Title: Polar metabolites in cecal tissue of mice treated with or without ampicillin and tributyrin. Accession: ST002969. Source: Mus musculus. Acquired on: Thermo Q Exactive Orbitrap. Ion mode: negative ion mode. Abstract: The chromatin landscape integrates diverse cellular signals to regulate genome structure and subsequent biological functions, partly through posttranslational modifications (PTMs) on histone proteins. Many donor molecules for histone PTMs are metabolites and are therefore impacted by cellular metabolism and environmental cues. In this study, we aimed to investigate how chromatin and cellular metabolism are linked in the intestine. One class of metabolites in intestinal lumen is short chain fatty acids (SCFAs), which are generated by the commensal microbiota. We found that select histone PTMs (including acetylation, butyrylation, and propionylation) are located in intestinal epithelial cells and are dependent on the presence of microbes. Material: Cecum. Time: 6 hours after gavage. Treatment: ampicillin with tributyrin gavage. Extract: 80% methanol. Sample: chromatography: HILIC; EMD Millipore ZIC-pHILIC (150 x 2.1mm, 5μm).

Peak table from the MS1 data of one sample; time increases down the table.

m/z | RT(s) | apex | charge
214.145 | 294 | 8.6e4 | -
439.303 | 294 | 2.7e5 | -
559.167 | 294 | 2.0e5 | 1
475.125 | 294 | 1.6e5 | -
758.498 | 294 | 1.4e5 | 1
494.362 | 294 | 1.3e5 | 1
816.576 | 294 | 9.8e4 | -
842.592 | 294 | 8.5e4 | -
773.196 | 294 | 5.4e4 | -
60.977 | 296 | 1.5e5 | -
194.049 | 296 | 8.9e4 | -
195.066 | 296 | 7.7e4 | -
135.068 | 296 | 6.6e4 | -
590.193 | 296 | 2.7e5 | 1
561.251 | 296 | 1.5e5 | 1
848.601 | 296 | 7.0e4 | -
815.563 | 296 | 5.3e4 | -
752.559 | 296 | 5.3e4 | -
132.057 | 298 | 5.0e5 | 1
65.998 | 298 | 4.4e5 | -
91.030 | 298 | 4.3e5 | -
121.052 | 298 | 3.0e5 | -
66.010 | 298 | 2.6e5 | -
163.025 | 298 | 1.9e5 | -
131.036 | 298 | 1.9e5 | -
150.067 | 298 | 1.7e5 | -
108.020 | 298 | 1.4e5 | -
163.063 | 298 | 1.4e5 | -
114.020 | 298 | 1.2e5 | -
134.072 | 298 | 9.0e4 | -
162.079 | 298 | 9.0e4 | -
177.078 | 298 | 8.7e4 | -
144.057 | 298 | 8.4e4 | -
172.063 | 298 | 8.0e4 | -
67.030 | 298 | 7.7e4 | -
189.078 | 298 | 7.4e4 | -
127.051 | 298 | 7.3e4 | -
97.041 | 298 | 7.2e4 | -
146.072 | 298 | 7.1e4 | -
94.005 | 298 | 6.8e4 | -
119.061 | 298 | 6.5e4 | -
94.041 | 298 | 6.3e4 | -
104.026 | 298 | 6.2e4 | -
162.067 | 298 | 5.9e4 | -
198.078 | 298 | 5.8e4 | -
166.062 | 298 | 5.7e4 | -
84.020 | 298 | 5.5e4 | -
213.089 | 298 | 5.4e4 | -
152.047 | 298 | 5.0e4 | -
700.500 | 298 | 8.2e4 | -
698.514 | 298 | 6.4e4 | -
277.060 | 300 | 1.5e5 | -
764.564 | 300 | 5.4e4 | -
409.023 | 303 | 9.2e4 | -
112.052 | 305 | 3.6e5 | -
61.008 | 305 | 1.4e5 | -
72.988 | 305 | 1.4e5 | -
850.561 | 305 | 5.7e4 | -
745.558 | 305 | 5.5e4 | -
846.587 | 307 | 1.7e5 | -
833.610 | 307 | 5.5e4 | -
728.560 | 309 | 6.1e4 | -
184.025 | 311 | 7.1e4 | -
806.584 | 311 | 6.5e4 | 1
114.936 | 312 | 1.4e5 | -
121.030 | 312 | 1.1e5 | -
845.575 | 313 | 5.8e4 | -
285.040 | 314 | 6.6e4 | -
455.102 | 315 | 6.2e4 | -
60.977 | 316 | 1.4e5 | -
855.596 | 316 | 7.4e4 | -
328.162 | 318 | 2.2e5 | -
114.936 | 318 | 1.5e5 | -
61.008 | 318 | 1.4e5 | -
843.560 | 318 | 7.6e4 | -
645.022 | 318 | 7.0e4 | -
792.542 | 318 | 5.7e4 | -
430.984 | 320 | 2.0e5 | -
657.332 | 320 | 1.8e5 | 1
633.139 | 320 | 1.2e5 | 1
832.991 | 320 | 8.2e4 | -
514.940 | 320 | 7.2e4 | -
610.053 | 320 | 6.6e4 | 1
483.152 | 320 | 6.2e4 | -
110.036 | 322 | 4.1e5 | -
131.036 | 322 | 1.4e5 | -
434.978 | 322 | 1.1e5 | -
198.078 | 322 | 5.9e4 | -
99.045 | 322 | 5.5e4 | -
461.997 | 322 | 3.6e5 | 1
606.059 | 322 | 1.7e5 | 1
828.997 | 322 | 1.4e5 | 1
587.035 | 322 | 1.1e5 | 1
870.588 | 322 | 8.3e4 | -
647.019 | 322 | 6.8e4 | -
595.021 | 322 | 6.7e4 | 1
494.932 | 322 | 6.5e4 | -
61.008 | 323 | 1.4e5 | -
379.013 | 323 | 8.0e4 | -
797.014 | 324 | 4.0e5 | 1
598.124 | 324 | 1.8e5 | 1
512.943 | 324 | 7.2e4 | 1
445.190 | 324 | 7.1e4 | -
602.118 | 324 | 6.4e4 | -
496.930 | 324 | 5.4e4 | -
432.981 | 325 | 2.1e5 | -
72.988 | 325 | 2.1e5 | -
101.025 | 325 | 1.7e5 | -
143.035 | 325 | 1.1e5 | -
328.664 | 325 | 8.8e4 | -
91.022 | 325 | 6.5e4 | -
589.031 | 326 | 9.8e4 | -
113.061 | 327 | 1.1e5 | -
261.134 | 327 | 1.1e5 | -
210.044 | 327 | 8.2e4 | -
203.112 | 327 | 7.2e4 | -
142.958 | 327 | 6.2e4 | -
135.068 | 327 | 5.4e4 | -
241.574 | 327 | 5.3e4 | -
540.969 | 327 | 2.4e5 | 1
477.104 | 327 | 1.7e5 | 1
826.999 | 327 | 7.2e4 | -
173.998 | 329 | 5.0e5 | 2
157.051 | 329 | 4.9e5 | -
269.045 | 329 | 2.6e5 | 1
314.115 | 329 | 2.0e5 | -
131.036 | 329 | 9.9e4 | -
217.018 | 329 | 7.8e4 | -
600.324 | 329 | 4.1e5 | -
538.972 | 329 | 1.8e5 | 1
613.033 | 329 | 1.2e5 | 1
634.105 | 329 | 6.6e4 | -
114.038 | 331 | 7.6e4 | -
234.042 | 331 | 5.4e4 | -
405.224 | 331 | 5.3e4 | -
559.190 | 331 | 6.4e4 | -
60.978 | 333 | 1.3e5 | -
93.009 | 333 | 6.2e4 | -
697.212 | 333 | 4.5e5 | 1
522.119 | 333 | 2.4e5 | 1
617.274 | 333 | 1.8e5 | 1
774.545 | 333 | 7.4e4 | -
666.287 | 333 | 7.1e4 | 1
632.108 | 333 | 7.0e4 | 1
477.161 | 333 | 6.2e4 | -
233.039 | 334 | 3.3e5 | -
350.108 | 334 | 1.4e5 | -
351.018 | 334 | 9.3e4 | -
271.128 | 334 | 8.0e4 | -
517.229 | 335 | 5.1e5 | 1
563.235 | 335 | 1.0e5 | 1
594.058 | 335 | 7.5e4 | -
585.306 | 335 | 6.5e4 | -
206.082 | 336 | 8.6e4 | -
590.064 | 336 | 2.2e5 | 1
665.284 | 336 | 1.8e5 | -
511.166 | 336 | 6.2e4 | -
544.269 | 336 | 5.5e4 | -
723.495 | 336 | 5.2e4 | -
236.093 | 338 | 4.2e5 | 1
111.009 | 338 | 2.6e5 | -
507.224 | 338 | 3.6e5 | -
663.268 | 338 | 1.2e5 | 1
742.385 | 338 | 7.6e4 | 1
360.239 | 340 | 1.1e5 | -
363.018 | 340 | 5.9e4 | -
593.273 | 340 | 9.2e4 | 1
615.318 | 340 | 8.5e4 | -
322.123 | 342 | 2.9e5 | -
213.089 | 342 | 5.8e4 | -
572.327 | 342 | 3.3e5 | 1
507.151 | 342 | 2.6e5 | 1
508.227 | 342 | 1.0e5 | -
643.228 | 342 | 5.6e4 | 1
172.098 | 343 | 2.6e5 | -
609.365 | 344 | 1.7e5 | 1
569.274 | 344 | 1.4e5 | 1
520.268 | 344 | 1.0e5 | 1
586.307 | 344 | 5.7e4 | -
557.310 | 344 | 5.1e4 | -
486.238 | 344 | 5.0e4 | -
111.009 | 345 | 2.8e5 | -
159.103 | 345 | 6.5e4 | -
102.056 | 347 | 2.7e5 | -
114.936 | 347 | 1.4e5 | -
166.000 | 347 | 7.8e4 | -
323.126 | 347 | 5.9e4 | -
79.957 | 347 | 5.6e4 | -
537.125 | 347 | 6.1e4 | -
536.267 | 347 | 5.1e4 | -
72.988 | 349 | 2.7e5 | -
299.008 | 349 | 9.0e4 | -
160.043 | 349 | 5.2e4 | -
519.245 | 349 | 3.5e5 | 1
593.188 | 349 | 2.0e5 | 1
731.020 | 349 | 1.0e5 | 1
582.340 | 349 | 1.0e5 | 1
565.251 | 351 | 1.3e5 | -
729.023 | 351 | 1.0e5 | -
377.197 | 353 | 2.3e5 | 1
125.991 | 353 | 9.0e4 | -
503.196 | 353 | 1.0e5 | -
459.094 | 353 | 9.2e4 | 1
529.267 | 353 | 8.0e4 | -
629.009 | 353 | 6.6e4 | -
194.049 | 354 | 1.7e5 | -
160.044 | 354 | 8.0e4 | -
79.957 | 354 | 6.5e4 | -
297.127 | 354 | 6.1e4 | -
579.323 | 355 | 2.6e5 | 1
570.310 | 355 | 2.0e5 | 1
521.130 | 355 | 1.5e5 | 1
441.177 | 355 | 6.3e4 | -
577.307 | 355 | 5.0e4 | -
72.989 | 356 | 2.2e5 | -
110.982 | 356 | 1.7e5 | -
204.981 | 356 | 1.5e5 | -
60.977 | 356 | 1.5e5 | -
216.070 | 356 | 1.4e5 | -
151.013 | 356 | 9.3e4 | -
111.057 | 356 | 7.3e4 | -
252.573 | 356 | 6.3e4 | -
125.024 | 356 | 5.5e4 | -
512.269 | 357 | 2.6e5 | 1
637.178 | 357 | 1.2e5 | 1
572.219 | 357 | 7.1e4 | 1
868.578 | 357 | 5.2e4 | 1
309.643 | 358 | 1.1e5 | -
315.189 | 358 | 1.1e5 | -
72.993 | 358 | 9.4e4 | -
114.056 | 358 | 9.4e4 | -
93.010 | 358 | 8.7e4 | -
419.218 | 358 | 7.9e4 | -
198.078 | 358 | 5.5e4 | -
528.264 | 358 | 2.7e5 | -
729.239 | 358 | 1.0e5 | 1
465.198 | 358 | 7.5e4 | 1
527.269 | 358 | 6.3e4 | -
679.306 | 358 | 6.1e4 | 1
481.139 | 358 | 5.2e4 | 1
126.002 | 360 | 1.6e5 | -
114.936 | 360 | 1.6e5 | -
61.008 | 360 | 1.2e5 | -
204.033 | 360 | 1.1e5 | -
80.965 | 360 | 6.1e4 | -
625.360 | 360 | 1.7e5 | 1
577.157 | 360 | 5.9e4 | 1
116.929 | 362 | 2.8e5 | -
111.058 | 362 | 1.5e5 | -
83.991 | 362 | 8.7e4 | -
179.002 | 362 | 7.4e4 | -
190.966 | 362 | 6.4e4 | -
445.115 | 362 | 1.0e5 | -
208.986 | 364 | 9.0e4 | -
269.046 | 365 | 4.3e5 | 1
128.018 | 365 | 1.8e5 | -
142.026 | 365 | 1.1e5 | -
122.025 | 365 | 5.1e4 | -
581.336 | 366 | 2.7e5 | -
117.056 | 367 | 5.1e5 | -
114.936 | 367 | 1.1e5 | -
236.005 | 367 | 5.6e4 | -
701.173 | 368 | 2.7e5 | -
215.050 | 369 | 1.7e5 | 1
158.082 | 369 | 1.5e5 | -
61.008 | 369 | 1.3e5 | -
263.044 | 369 | 7.1e4 | -
60.978 | 369 | 7.1e4 | -
192.067 | 369 | 6.6e4 | -
273.073 | 371 | 3.0e5 | 1
702.177 | 371 | 9.8e4 | -
220.065 | 373 | 4.9e5 | 1
333.029 | 373 | 4.5e5 | -
59.985 | 373 | 8.3e4 | -
114.936 | 375 | 1.3e5 | -
93.009 | 375 | 8.5e4 | -
162.067 | 375 | 5.5e4 | -
449.203 | 375 | 5.8e4 | 1
134.036 | 377 | 2.3e5 | -
118.041 | 377 | 1.7e5 | -
130.041 | 377 | 1.6e5 | -
131.037 | 377 | 1.5e5 | -
94.005 | 377 | 6.7e4 | -
334.032 | 377 | 5.5e4 | -
146.036 | 377 | 5.2e4 | -
194.013 | 378 | 2.0e5 | -
61.008 | 378 | 1.4e5 | -
85.066 | 378 | 6.1e4 | -
461.110 | 379 | 1.2e5 | -
179.038 | 380 | 1.6e5 | -
253.051 | 380 | 7.8e4 | -
270.125 | 380 | 7.5e4 | -
126.031 | 380 | 6.9e4 | -
233.039 | 380 | 5.2e4 | -
57.976 | 382 | 4.0e5 | -
72.989 | 382 | 1.7e5 | -
151.040 | 382 | 8.9e4 | -
138.020 | 382 | 5.0e4 | -
611.381 | 383 | 7.3e4 | -
60.978 | 384 | 1.4e5 | -
111.009 | 386 | 3.3e5 | -
61.008 | 386 | 1.3e5 | -
621.269 | 386 | 1.6e5 | 1
241.119 | 388 | 3.9e5 | -
66.010 | 388 | 2.2e5 | -
69.009 | 388 | 1.2e5 | -
147.067 | 388 | 9.2e4 | -
72.993 | 388 | 6.8e4 | -
84.020 | 388 | 5.1e4 | -
481.317 | 388 | 5.6e4 | -
576.231 | 388 | 5.3e4 | 1
607.168 | 388 | 5.2e4 | -
634.274 | 388 | 5.1e4 | 1
367.103 | 390 | 8.1e4 | -
281.089 | 390 | 6.4e4 | -
572.338 | 390 | 3.2e5 | 1
567.319 | 390 | 8.9e4 | 1
111.009 | 392 | 3.3e5 | -
554.327 | 392 | 4.9e5 | 1
441.196 | 392 | 7.3e4 | 1
443.099 | 392 | 6.2e4 | 1
481.008 | 392 | 5.4e4 | 1
144.057 | 394 | 9.5e4 | -
289.617 | 394 | 5.2e4 | -
439.015 | 394 | 5.6e4 | 1
61.008 | 395 | 1.4e5 | -
114.936 | 395 | 1.3e5 | -
570.323 | 396 | 3.5e5 | 1
511.328 | 396 | 9.8e4 | 1
525.162 | 396 | 5.0e4 | -
149.047 | 397 | 1.0e5 | -
257.078 | 397 | 6.5e4 | -
513.198 | 398 | 9.6e4 | 1
546.286 | 398 | 5.9e4 | 1
269.045 | 399 | 4.5e5 | 1
176.039 | 399 | 4.4e5 | 1
575.287 | 399 | 7.5e4 | 1
623.345 | 399 | 6.3e4 | 1
148.052 | 401 | 2.2e5 | -
60.978 | 401 | 1.2e5 | -
233.013 | 401 | 7.2e4 | -
133.041 | 401 | 6.1e4 | -
550.296 | 401 | 1.0e5 | 1
591.173 | 401 | 7.9e4 | 1
527.269 | 401 | 7.0e4 | -
111.009 | 403 | 3.2e5 | -
72.989 | 403 | 1.6e5 | -
147.067 | 403 | 1.1e5 | -
197.013 | 403 | 6.0e4 | -
315.625 | 403 | 5.9e4 | -
373.133 | 403 | 5.3e4 | -
547.147 | 403 | 7.7e4 | 1
672.307 | 403 | 7.0e4 | 1
568.306 | 403 | 6.5e4 | -
682.292 | 403 | 5.4e4 | 1
632.258 | 403 | 5.3e4 | 1
68.014 | 405 | 3.7e5 | -
149.047 | 405 | 2.3e5 | 1
66.010 | 405 | 1.9e5 | -
69.009 | 405 | 1.2e5 | -
98.061 | 405 | 7.7e4 | -
190.073 | 405 | 5.6e4 | -
92.026 | 407 | 5.1e5 | -
145.052 | 407 | 4.7e5 | 1
91.030 | 407 | 3.9e5 | -
120.057 | 407 | 3.2e5 | -
133.052 | 407 | 2.8e5 | -
130.041 | 407 | 2.5e5 | -
136.052 | 407 | 2.3e5 | -
122.036 | 407 | 2.3e5 | -
118.041 | 407 | 2.2e5 | -
131.036 | 407 | 2.2e5 | -
107.025 | 407 | 2.0e5 | -
159.068 | 407 | 1.9e5 | -
124.052 | 407 | 1.7e5 | -
108.057 | 407 | 1.6e5 | -
108.020 | 407 | 1.6e5 | -
150.067 | 407 | 1.5e5 | -
186.078 | 407 | 1.5e5 | -
81.046 | 407 | 1.5e5 | -
163.063 | 407 | 1.4e5 | -
61.008 | 407 | 1.4e5 | -
134.072 | 407 | 1.4e5 | -
295.609 | 407 | 1.2e5 | 2
173.083 | 407 | 1.1e5 | -
175.062 | 407 | 1.1e5 | -
90.010 | 407 | 1.1e5 | -
98.025 | 407 | 1.1e5 | -
146.072 | 407 | 1.0e5 | -
93.010 | 407 | 9.7e4 | -
198.078 | 407 | 9.2e4 | -
96.057 | 407 | 9.1e4 | -
172.063 | 407 | 8.5e4 | -
116.025 | 407 | 7.9e4 | -
177.078 | 407 | 7.1e4 | -
135.068 | 407 | 7.0e4 | -
104.026 | 407 | 6.7e4 | -
119.061 | 407 | 6.4e4 | -
67.030 | 407 | 6.4e4 | -
97.041 | 407 | 6.2e4 | -
